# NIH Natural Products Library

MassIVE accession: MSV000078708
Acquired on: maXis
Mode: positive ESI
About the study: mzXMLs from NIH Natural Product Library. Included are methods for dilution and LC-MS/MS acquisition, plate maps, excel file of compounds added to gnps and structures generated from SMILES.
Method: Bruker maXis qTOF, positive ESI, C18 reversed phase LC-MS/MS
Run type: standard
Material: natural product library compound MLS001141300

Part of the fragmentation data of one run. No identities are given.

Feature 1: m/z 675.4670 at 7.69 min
mz,intensity
123.122,230
163.138,168
179.072,226
218.968,211
221.111,216
226.947,211
243.951,240
265.966,197
311.203,173
332.862,235
371.156,187
372.814,159
384.143,230
395.408,197
415.265,183
421.126,168
515.588,183
528.416,230
537.396,504
538.376,183
538.414,163
540.387,192
566.318,207
628.350,159
672.359,173
672.519,211
673.381,293
675.466,999

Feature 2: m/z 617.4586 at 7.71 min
mz,intensity
168.937,158
178.952,150
190.013,178
211.154,158
240.136,154
240.957,624
241.950,186
241.967,146
242.956,359
249.107,150
250.145,178
261.116,154
338.327,154
347.129,190
371.175,186
374.846,209
382.223,154
395.432,150
409.165,209
422.398,150
528.292,158
531.408,209
549.312,209
577.328,300
579.348,158
582.800,209
593.064,265
617.457,999

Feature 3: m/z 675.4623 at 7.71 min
mz,intensity
135.001,264
167.143,298
192.106,191
249.969,196
267.032,225
274.832,202
317.137,236
320.855,196
331.107,236
333.134,286
344.871,202
347.883,208
446.073,213
451.931,225
537.394,410
539.376,219
550.245,247
560.008,253
564.614,275
568.717,196
608.489,253
621.678,230
629.453,208
666.576,202
671.111,258
672.414,264
673.934,438
675.456,999

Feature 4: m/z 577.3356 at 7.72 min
mz,intensity
129.979,314
158.960,253
161.027,213
176.072,202
197.076,219
205.091,219
240.961,365
242.958,438
259.944,292
273.079,247
281.818,253
293.183,365
305.162,219
341.049,236
346.783,219
409.146,264
410.808,208
411.154,219
417.227,309
432.197,241
492.215,241
573.449,247
573.907,225
574.437,999
574.546,270
575.423,331
575.489,247
577.335,213

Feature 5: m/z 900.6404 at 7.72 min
mz,intensity
143.011,94
185.887,101
216.925,84
284.850,86
294.927,99
315.088,86
352.893,81
376.428,96
385.230,86
390.795,124
401.224,107
415.168,86
422.373,89
427.864,81
438.193,101
471.253,119
517.122,101
517.221,104
532.509,112
537.394,999
538.399,459
539.403,203
543.751,86
580.352,89
602.563,142
741.707,86
747.502,84
838.575,86

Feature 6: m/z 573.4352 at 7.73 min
mz,intensity
112.054,87
123.105,92
135.118,107
136.109,100
164.938,83
184.890,244
202.066,148
240.965,179
242.843,85
242.983,79
282.283,87
329.207,96
348.808,120
371.156,83
371.191,96
372.150,89
385.174,107
390.182,116
407.094,87
421.315,94
498.608,96
507.792,109
524.093,111
527.895,105
536.771,122
544.123,96
571.664,116
573.435,999

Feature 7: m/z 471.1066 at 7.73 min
mz,intensity
104.085,307
116.052,711
116.073,250
172.115,999
173.124,307
184.887,307
210.005,327
286.003,221
286.047,288
287.966,96
373.068,336
409.821,346
469.303,115
469.359,298
469.402,240
471.110,423

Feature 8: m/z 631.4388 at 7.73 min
mz,intensity
108.057,146
140.035,146
147.086,159
176.115,176
177.093,132
177.112,149
187.068,135
194.100,169
200.139,180
205.086,176
207.879,152
222.196,132
223.107,135
226.948,193
230.118,129
251.090,261
261.152,186
301.226,129
367.183,156
382.908,139
388.180,135
457.257,142
561.545,193
570.409,139
585.430,139
628.409,149
629.410,159
631.439,999

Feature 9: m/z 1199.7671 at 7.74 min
mz,intensity
219.177,133
226.950,168
243.955,145
306.935,130
400.814,179
412.238,133
423.503,156
437.011,191
447.895,133
500.548,229
537.379,141
537.406,263
538.402,137
539.412,164
547.369,164
549.774,141
550.339,153
599.865,168
601.895,141
685.392,156
685.443,233
731.408,133
733.406,141
787.267,145
793.798,133
894.621,145
1132.991,137
1199.759,999

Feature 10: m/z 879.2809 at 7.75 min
mz,intensity
116.053,147
117.053,16
128.143,56
129.147,21
143.018,13
172.116,500
173.119,75
174.108,33
175.183,16
190.188,13
193.067,13
218.062,16
243.936,15
268.027,28
270.019,14
286.034,63
288.033,29
295.061,15
471.040,23
471.106,999
471.497,17
472.108,253
473.103,422
474.105,119
475.098,75
486.821,14
537.390,26
539.383,18

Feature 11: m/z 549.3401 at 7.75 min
mz,intensity
107.139,265
120.984,254
122.983,313
135.003,227
161.061,497
162.065,248
165.066,238
175.128,232
179.071,572
183.192,243
189.056,238
207.065,313
217.131,232
225.075,999
242.851,238
244.116,232
265.080,302
298.343,330
321.126,243
321.151,232
377.189,254
381.336,243
437.226,302
489.317,259
490.333,383
493.271,238
546.403,243
549.345,859

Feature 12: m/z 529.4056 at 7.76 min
mz,intensity
107.966,83
143.016,150
170.045,100
183.064,88
203.123,81
207.068,92
212.174,77
264.929,79
268.018,69
285.276,69
342.245,77
349.678,63
367.320,79
387.251,60
443.337,60
444.339,67
444.402,60
446.708,69
449.004,60
456.873,85
482.396,73
493.930,92
501.296,83
507.289,100
526.332,81
527.356,79
527.424,63
529.407,999

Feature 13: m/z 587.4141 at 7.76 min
mz,intensity
129.993,107
140.143,121
174.013,139
184.890,167
200.167,95
217.921,98
243.945,69
310.162,95
311.302,87
404.784,115
409.136,115
477.256,141
479.228,78
501.345,110
516.005,170
520.250,133
521.281,66
529.895,124
541.397,107
541.429,78
542.416,107
559.109,107
584.376,167
584.468,113
585.321,118
585.418,87
585.557,64
587.411,999

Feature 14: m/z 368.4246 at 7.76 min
mz,intensity
102.090,242
122.899,160
176.892,236
184.883,290
240.948,207
286.717,77
317.903,195
324.321,266
325.338,230
346.306,171
351.157,260
366.737,189
368.427,999

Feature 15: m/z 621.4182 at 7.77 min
mz,intensity
162.937,401
163.113,270
170.944,284
184.895,314
216.926,292
224.930,255
227.970,299
237.007,394
240.957,868
290.094,262
299.160,328
302.862,284
331.172,299
334.855,284
363.987,408
396.173,335
409.143,321
411.141,292
447.343,270
537.380,262
545.375,306
555.205,350
578.068,314
579.340,277
580.372,394
617.471,328
619.409,284
621.417,999

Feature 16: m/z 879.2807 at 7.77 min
mz,intensity
116.054,280
117.055,23
118.048,16
128.144,78
172.116,986
173.119,84
174.112,37
208.074,22
268.025,47
270.024,26
286.037,68
287.043,11
288.033,40
471.106,999
472.111,194
473.104,578
474.107,106
475.099,50
476.098,10

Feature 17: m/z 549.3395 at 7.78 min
mz,intensity
107.087,468
125.064,365
133.066,460
135.084,373
139.073,460
141.057,365
151.032,357
157.136,341
161.063,856
164.930,365
167.076,341
176.035,373
179.071,626
183.074,396
185.098,436
189.049,999
207.066,809
225.072,999
251.939,619
253.154,373
358.321,349
377.199,674
379.199,396
404.143,349
489.329,785
491.338,777
528.283,357
549.338,824

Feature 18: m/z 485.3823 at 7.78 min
mz,intensity
124.082,42
128.954,99
129.984,123
172.112,162
184.893,87
197.990,102
213.021,141
218.111,81
251.842,105
262.134,108
308.065,111
343.262,120
359.308,87
360.947,132
376.173,135
386.358,114
411.817,123
422.905,93
440.216,138
447.280,138
451.186,141
454.694,87
467.033,120
467.286,84
481.544,111
483.240,171
483.417,120
485.383,999

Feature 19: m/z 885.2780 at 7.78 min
mz,intensity
116.053,202
117.059,52
126.844,34
128.143,56
162.998,33
172.116,480
173.118,146
174.114,64
175.111,67
215.214,35
268.025,34
270.026,78
272.051,33
286.030,48
288.035,72
289.042,46
290.031,51
337.109,34
442.289,38
471.105,195
472.102,243
473.104,999
474.105,370
475.104,410
476.105,140
477.104,53
478.090,37
883.537,52

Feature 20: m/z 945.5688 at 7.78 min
mz,intensity
129.991,124
158.963,96
167.924,91
200.945,93
215.945,105
226.952,98
227.076,231
228.091,126
328.151,98
360.237,84
367.175,86
431.172,131
432.180,117
473.097,110
480.108,100
485.239,159
489.776,107
537.399,999
538.393,187
539.387,103
540.369,91
540.586,86
571.435,93
609.378,86
617.329,89
621.192,93
639.898,91
942.822,86

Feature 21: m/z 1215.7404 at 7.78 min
mz,intensity
240.149,225
252.872,284
255.948,213
262.704,213
333.207,301
345.108,219
365.107,225
396.874,242
401.938,272
442.189,219
485.820,230
570.384,254
580.702,272
600.021,213
608.892,254
622.721,207
644.341,230
666.428,230
678.821,207
708.938,272
715.753,260
829.482,225
867.347,230
901.598,207
1200.379,219
1202.689,236
1212.427,230
1215.743,999

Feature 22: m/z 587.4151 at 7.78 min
mz,intensity
124.864,424
180.968,616
181.075,464
184.890,333
220.109,353
243.153,212
250.183,404
255.229,797
256.240,363
268.286,343
277.179,484
279.095,464
282.286,323
301.067,282
302.173,323
310.309,353
341.413,212
343.144,293
346.807,484
353.241,474
387.184,222
537.407,424
542.963,596
572.806,262
574.165,333
584.377,262
585.292,293
587.408,999

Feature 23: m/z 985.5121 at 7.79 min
mz,intensity
116.054,328
118.049,94
128.151,105
129.986,101
158.974,112
172.117,350
193.056,112
206.902,124
226.951,183
238.898,101
291.896,87
296.036,89
321.847,92
359.048,96
391.835,99
428.399,135
456.754,101
467.312,94
469.932,108
471.103,999
472.112,206
473.099,630
474.110,213
475.107,149
500.289,89
524.854,85
653.904,105
763.547,94

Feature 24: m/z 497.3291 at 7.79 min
mz,intensity
149.841,204
158.968,280
172.089,310
172.117,340
180.168,242
215.784,250
223.086,295
226.950,227
239.234,189
242.077,242
277.285,340
318.788,220
322.998,492
342.027,356
346.889,295
351.008,295
351.987,303
353.009,295
356.142,318
360.335,235
363.789,204
369.208,999
371.214,272
380.024,227
406.062,220
408.050,265
495.258,227
495.315,220

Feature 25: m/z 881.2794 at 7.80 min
mz,intensity
116.053,446
118.053,29
128.143,103
158.961,33
172.115,842
173.119,72
174.116,42
175.039,29
230.940,33
252.879,31
268.025,53
270.021,46
271.018,30
286.038,121
287.032,35
287.056,29
288.034,77
371.166,33
397.161,42
471.105,999
472.110,324
472.968,30
473.105,871
474.108,239
475.100,174
476.111,31
537.390,33
538.398,38

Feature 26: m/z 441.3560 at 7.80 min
mz,intensity
109.109,134
183.100,131
184.893,121
203.143,107
215.153,141
242.257,162
247.108,96
250.180,138
272.708,176
303.198,48
306.342,131
335.070,100
352.206,62
371.172,90
371.222,83
381.154,145
399.289,117
438.293,148
438.506,124
439.790,93
441.353,999

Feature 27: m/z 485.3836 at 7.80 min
mz,intensity
102.119,70
109.096,111
123.111,146
129.984,45
142.935,216
158.981,122
179.107,129
189.007,205
203.078,174
242.859,104
293.016,129
323.219,136
360.997,90
375.340,178
387.322,125
397.152,87
401.164,101
440.337,139
469.182,132
474.972,108
481.780,97
482.278,111
483.267,90
483.345,111
485.382,999

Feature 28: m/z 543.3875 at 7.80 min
mz,intensity
110.097,230
135.119,181
139.071,212
140.141,194
150.092,185
156.138,221
162.937,185
165.130,190
166.118,203
167.071,235
183.087,208
184.057,194
212.159,185
342.272,185
390.894,203
432.241,235
443.970,226
457.193,217
463.187,271
485.251,172
507.280,194
523.391,172
525.196,203
525.310,258
540.398,312
541.411,203
541.633,212
543.388,999

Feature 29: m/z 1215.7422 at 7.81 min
mz,intensity
158.953,98
209.112,101
226.953,141
227.955,120
364.036,95
369.900,120
371.160,123
388.859,110
429.343,113
439.799,116
468.798,159
486.176,141
523.123,95
537.436,123
566.787,129
631.158,120
650.428,110
674.410,101
703.496,120
705.456,98
739.179,107
865.584,123
937.544,126
1012.433,101
1013.618,95
1149.133,110
1199.800,98
1215.745,999

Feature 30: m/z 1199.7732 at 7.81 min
mz,intensity
135.010,172
158.966,120
220.183,197
301.215,151
304.885,111
306.844,166
344.805,166
393.910,120
536.804,135
537.419,197
538.420,123
549.177,123
553.991,163
570.352,111
582.796,117
622.855,123
669.638,141
681.531,120
686.434,123
731.413,175
793.786,129
797.503,126
838.979,129
866.685,123
895.818,184
1196.679,145
1197.905,126
1199.784,999

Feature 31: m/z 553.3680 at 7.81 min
mz,intensity
107.052,276
107.089,397
129.989,361
139.072,340
142.937,333
153.057,340
167.071,305
178.902,290
183.068,312
198.117,326
207.025,290
261.130,333
298.353,482
308.198,269
313.187,312
316.917,298
326.308,539
330.792,248
379.205,262
384.780,255
401.053,283
454.308,361
464.525,248
491.343,369
512.332,283
550.632,999
551.427,255
551.633,524

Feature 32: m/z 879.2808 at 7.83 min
mz,intensity
116.054,246
117.059,48
128.141,57
172.117,511
173.122,80
174.111,65
197.971,47
226.955,47
234.035,48
236.738,51
300.994,57
311.298,58
321.862,56
335.052,53
358.751,49
363.288,55
368.665,55
396.153,48
397.176,55
409.120,49
471.105,999
472.112,210
472.261,51
473.107,498
474.107,321
475.094,67
538.387,56
570.380,49

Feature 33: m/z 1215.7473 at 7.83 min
mz,intensity
132.983,144
226.948,157
324.047,212
341.888,161
355.921,152
362.936,157
372.158,169
374.311,144
430.920,148
435.207,152
456.848,144
464.748,157
472.105,178
477.878,148
526.807,165
550.381,152
552.353,174
589.204,190
631.303,140
728.649,140
748.723,165
760.795,140
833.909,144
854.779,169
1078.515,148
1199.835,182
1203.195,178
1215.751,999

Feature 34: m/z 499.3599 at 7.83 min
mz,intensity
107.973,146
158.962,138
184.855,151
184.882,155
213.914,195
222.941,195
226.950,178
230.928,204
252.885,111
253.148,102
276.120,67
286.808,133
301.129,200
342.013,111
356.105,142
369.199,129
372.189,160
383.161,151
408.070,209
408.135,160
428.342,120
441.039,111
462.896,200
489.914,124
496.335,169
497.337,186
497.362,98
499.361,999

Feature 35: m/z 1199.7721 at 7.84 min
mz,intensity
158.981,143
165.939,174
186.912,166
226.950,426
265.967,147
367.378,155
405.830,151
460.877,132
465.903,174
468.979,159
498.799,143
527.319,147
537.410,143
538.059,132
538.410,139
591.762,170
601.675,128
679.719,151
754.747,147
786.564,143
801.679,205
855.286,170
857.855,143
938.940,174
977.766,135
1163.535,143
1184.513,135
1199.762,999

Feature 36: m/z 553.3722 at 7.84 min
mz,intensity
107.964,214
133.091,229
156.970,178
165.050,214
226.947,153
239.062,189
255.223,153
272.925,184
298.351,326
327.315,168
337.208,229
363.364,158
367.294,194
380.210,189
383.325,209
469.109,224
471.405,184
491.368,235
507.289,168
511.985,214
541.295,178
550.322,204
550.437,189
550.629,999
551.355,341
551.394,229
551.634,204
553.379,184

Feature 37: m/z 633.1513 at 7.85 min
mz,intensity
96.909,138
112.070,158
122.102,142
149.045,174
156.942,186
158.960,201
171.143,150
180.000,158
184.895,221
226.945,344
248.113,146
266.137,194
268.195,174
268.997,158
294.135,138
301.143,138
307.068,178
460.241,146
479.511,142
498.315,154
521.276,146
549.298,217
563.396,146
569.326,158
630.693,166
631.446,426
631.543,300
633.151,999

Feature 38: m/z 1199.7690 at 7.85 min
mz,intensity
177.067,91
181.040,87
219.171,144
226.983,127
247.092,87
301.820,76
355.081,106
359.871,95
411.067,76
463.179,106
465.323,91
538.377,83
564.232,85
582.018,112
596.983,78
648.648,74
665.797,76
676.345,78
708.912,76
716.809,119
720.394,76
802.181,95
921.588,123
997.518,93
1082.466,87
1189.242,78
1197.908,95
1199.777,999

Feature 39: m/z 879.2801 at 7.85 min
mz,intensity
116.052,615
160.102,176
172.084,145
172.118,470
173.120,179
217.108,117
226.953,168
267.895,176
270.978,122
271.113,134
321.780,125
358.238,114
371.168,125
372.020,137
379.307,125
401.942,122
430.108,128
471.105,999
472.045,120
472.107,196
473.104,774
474.106,273
475.099,250
480.737,114
487.305,145
529.337,117
581.389,125
709.458,182

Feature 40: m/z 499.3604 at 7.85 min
mz,intensity
121.011,500
152.152,564
173.138,474
182.901,461
184.897,512
226.950,346
239.862,333
247.176,577
279.301,679
286.027,525
310.926,295
328.014,269
333.818,461
353.960,384
369.269,500
370.207,602
371.187,512
375.236,435
391.206,999
442.139,423
458.373,397
467.420,602
495.870,333
496.123,461
496.836,615
497.267,410
497.325,896
497.378,525

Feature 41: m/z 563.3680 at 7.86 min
mz,intensity
158.971,580
161.068,644
169.087,548
184.879,709
197.090,805
204.089,741
205.008,661
216.753,580
217.046,516
217.116,693
219.056,596
225.047,757
226.941,564
297.909,516
310.895,709
372.173,500
391.209,596
391.237,757
393.208,483
438.468,483
492.088,483
495.462,516
503.317,467
504.358,596
558.526,500
560.403,661
561.398,999
561.635,822

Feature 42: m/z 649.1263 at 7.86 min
mz,intensity
107.962,354
154.083,307
158.962,315
167.079,448
215.127,346
247.086,315
255.280,330
256.232,464
277.127,322
284.145,551
292.152,433
298.906,338
312.353,370
324.226,370
346.778,322
371.157,370
423.199,378
535.337,315
568.420,315
570.328,393
586.396,385
591.390,543
603.406,370
626.268,338
626.377,354
645.959,315
647.449,999
647.558,338

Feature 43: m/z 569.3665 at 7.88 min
mz,intensity
109.873,473
133.063,756
170.012,621
182.907,527
197.991,567
207.077,459
219.119,473
221.144,553
226.955,567
235.066,486
238.143,608
257.138,553
260.170,581
282.283,662
283.266,527
285.099,553
311.313,608
315.998,662
351.229,486
369.212,513
370.201,689
527.380,540
545.965,689
551.382,553
566.381,513
566.443,594
567.328,581
567.379,999

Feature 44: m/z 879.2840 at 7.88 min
mz,intensity
100.080,102
116.052,138
123.118,123
128.137,215
172.114,618
172.157,115
173.115,123
226.967,120
245.082,102
252.879,113
261.861,141
268.022,136
311.282,138
390.148,110
394.137,113
394.484,123
456.803,115
471.106,999
472.113,423
472.805,115
473.101,704
474.097,241
476.905,102
503.778,120
515.030,102
704.443,105
707.341,105
734.508,113

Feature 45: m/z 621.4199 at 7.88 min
mz,intensity
128.952,168
129.993,230
172.942,128
187.122,139
188.100,146
227.127,197
240.963,160
241.951,142
242.964,142
252.876,197
263.147,150
268.075,153
285.809,128
321.859,139
337.363,157
341.326,197
347.917,153
357.396,171
409.161,160
411.146,139
441.103,160
507.313,128
556.629,208
602.429,150
618.395,193
618.449,160
619.420,179
621.420,999

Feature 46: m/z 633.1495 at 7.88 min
mz,intensity
108.046,363
109.105,322
153.126,355
156.046,503
158.965,503
168.066,339
184.885,347
226.944,339
226.967,363
245.060,380
266.147,355
268.117,405
293.171,388
308.136,355
345.201,388
363.251,347
396.281,363
458.293,330
460.277,512
465.302,355
479.539,347
534.359,363
571.061,495
630.410,413
630.560,322
631.439,999
631.476,660
633.158,396

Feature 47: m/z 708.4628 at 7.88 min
mz,intensity
107.971,299
133.079,370
186.140,260
203.143,440
216.935,299
217.933,370
233.108,315
251.132,275
272.157,346
272.794,299
324.184,393
341.116,330
346.793,252
372.163,275
421.230,378
453.219,322
457.245,252
467.284,291
485.519,275
487.170,346
500.224,370
516.323,275
620.416,260
673.446,338
705.384,268
705.478,590
706.519,621
708.467,999

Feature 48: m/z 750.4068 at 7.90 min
mz,intensity
129.989,156
158.967,247
198.196,156
226.949,195
245.073,153
259.916,150
281.946,176
287.187,133
309.154,143
318.164,133
329.191,160
331.155,163
343.127,143
473.165,137
551.279,137
637.270,137
644.416,143
653.322,182
693.347,384
694.327,140
694.418,143
695.333,215
709.385,999
710.388,403
711.378,599
711.446,143
712.367,322
747.537,250

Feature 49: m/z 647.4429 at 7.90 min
mz,intensity
107.048,217
129.987,240
153.871,283
173.060,221
176.142,226
204.143,236
206.093,245
216.098,254
217.108,221
220.201,250
228.135,372
233.087,292
234.152,622
248.136,297
281.159,335
302.141,231
320.155,344
532.312,269
533.348,288
538.276,240
558.692,297
586.410,542
589.375,297
603.439,311
612.317,221
644.413,664
645.424,999
647.440,721

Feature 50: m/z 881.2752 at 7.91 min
mz,intensity
117.049,191
131.982,226
172.119,308
173.117,191
218.071,226
226.954,352
239.090,217
261.073,195
273.100,226
283.006,182
283.261,182
283.797,221
358.899,187
419.223,195
425.982,178
460.370,195
470.560,195
471.107,999
472.114,443
472.171,213
472.651,174
473.104,830
474.107,209
475.125,230
519.344,178
536.510,204
792.427,243
879.296,213

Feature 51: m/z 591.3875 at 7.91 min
mz,intensity
126.948,294
127.975,264
174.072,309
184.891,838
185.888,375
219.101,309
238.905,279
274.843,382
281.104,287
309.328,455
319.115,316
352.843,382
368.126,316
368.161,353
421.202,316
478.270,301
479.269,294
505.508,345
528.286,287
535.303,316
551.294,323
551.328,323
554.368,287
588.365,375
588.559,287
589.383,639
589.510,419
591.389,999
